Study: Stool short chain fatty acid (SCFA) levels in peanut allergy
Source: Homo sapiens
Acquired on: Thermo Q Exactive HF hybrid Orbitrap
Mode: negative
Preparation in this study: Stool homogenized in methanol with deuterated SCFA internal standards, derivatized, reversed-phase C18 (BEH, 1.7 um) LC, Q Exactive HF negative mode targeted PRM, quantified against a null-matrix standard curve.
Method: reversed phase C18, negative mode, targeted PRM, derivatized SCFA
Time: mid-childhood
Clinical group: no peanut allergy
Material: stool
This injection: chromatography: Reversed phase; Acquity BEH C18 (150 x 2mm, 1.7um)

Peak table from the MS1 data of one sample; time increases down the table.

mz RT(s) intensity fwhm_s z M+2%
231.870 254 1.1e4 7 - -
187.060 254 1.0e4 2 - -
226.897 254 1.0e4 6 - -
417.924 254 9.7e3 5 - -
255.861 254 9.6e3 4 - -
180.928 254 8.6e3 7 - -
390.901 254 9.4e3 3 - -
423.842 254 8.6e3 3 - -
166.942 254 1.4e4 56 - -
218.969 254 1.3e4 8 - -
207.983 254 1.1e4 13 - -
319.888 254 1.0e4 5 - -
286.911 255 1.0e4 2 - -
189.029 255 9.9e3 5 - -
384.893 255 9.8e3 9 - -
406.256 255 2.3e4 4 - -
345.901 256 1.4e4 52 - -
180.911 256 1.0e4 5 - -
288.953 256 1.2e4 9 - -
247.884 256 9.5e3 2 - -
253.860 256 8.2e3 2 - -
308.890 256 8.1e3 2 - -
154.995 256 1.8e4 51 - -
371.849 256 1.2e4 3 - -
156.986 256 9.1e3 5 - -
171.019 256 1.4e4 13 - -
160.914 257 2.1e4 99 - -
265.030 257 1.9e4 64 - -
204.956 257 1.6e4 5 - -
351.900 257 1.6e4 69 - -
281.854 257 1.3e4 19 - -
151.039 257 1.0e4 4 - -
161.893 257 8.9e3 4 - -
363.869 257 1.9e4 44 - -
237.897 257 1.4e4 14 - -
159.084 257 1.1e4 24 - -
207.876 257 8.7e3 3 - -
210.983 257 7.2e3 2 - -
423.842 257 8.6e3 3 - -
163.039 258 6.9e3 2 - -
224.998 258 2.7e4 80 - -
155.873 258 8.2e3 2 - -
332.921 258 1.5e4 5 - -
242.874 258 1.1e4 2 - -
369.905 258 1.7e4 36 - -
393.849 258 9.5e3 2 - -
199.920 258 8.4e3 3 - -
279.954 259 1.6e4 33 - -
333.877 259 1.2e4 13 - -
464.878 259 1.1e4 7 - -
187.060 259 8.8e3 2 - -
186.892 259 7.9e3 1 - -
377.866 259 2.8e4 49 - -
169.832 259 2.3e4 38 - -
388.891 259 2.1e4 37 - -
281.089 259 1.6e4 5 - -
268.920 259 1.1e4 8 - -
226.899 259 1.1e4 10 - -
243.955 259 1.1e4 7 - -
161.849 259 1.0e4 8 - -
365.848 259 1.0e4 3 - -
273.884 259 8.8e3 3 - -
201.076 259 8.5e3 7 - -
300.919 259 7.9e3 2 - -
266.882 259 7.9e3 2 - -
345.864 259 1.5e4 44 - -
185.006 259 1.3e4 91 - -
341.905 259 1.2e4 33 - -
356.923 259 1.0e4 9 - -
327.859 259 7.8e3 1 - -
305.917 259 1.7e4 40 - -
355.893 259 9.1e3 4 - -
340.876 260 9.6e3 2 - -
390.901 260 9.3e3 4 - -
429.859 260 2.5e4 49 - -
358.860 260 1.2e4 7 - -
362.902 260 1.9e4 31 - -
249.918 260 1.2e4 65 - -
221.842 260 1.2e4 16 - -
168.947 260 9.5e3 3 - -
367.837 260 8.8e3 3 - -
266.994 260 7.7e3 4 - -
180.929 260 1.2e4 8 - -
164.894 260 1.2e4 5 - -
376.903 260 1.0e4 3 - -
316.887 261 2.3e4 54 - -
284.886 261 1.4e4 95 - -
247.884 261 1.1e4 2 - -
371.849 261 9.2e3 3 - -
492.805 261 7.6e3 2 - -
212.886 261 1.1e4 42 - -
423.842 261 9.5e3 3 - -
207.877 261 9.5e3 5 - -
223.091 261 9.1e3 2 - -
208.982 261 8.1e3 2 - -
231.871 262 8.5e3 3 - -
276.922 262 7.9e3 2 - -
201.801 262 7.4e3 2 - -
342.947 262 8.7e3 13 - -
183.026 262 1.9e4 41 - -
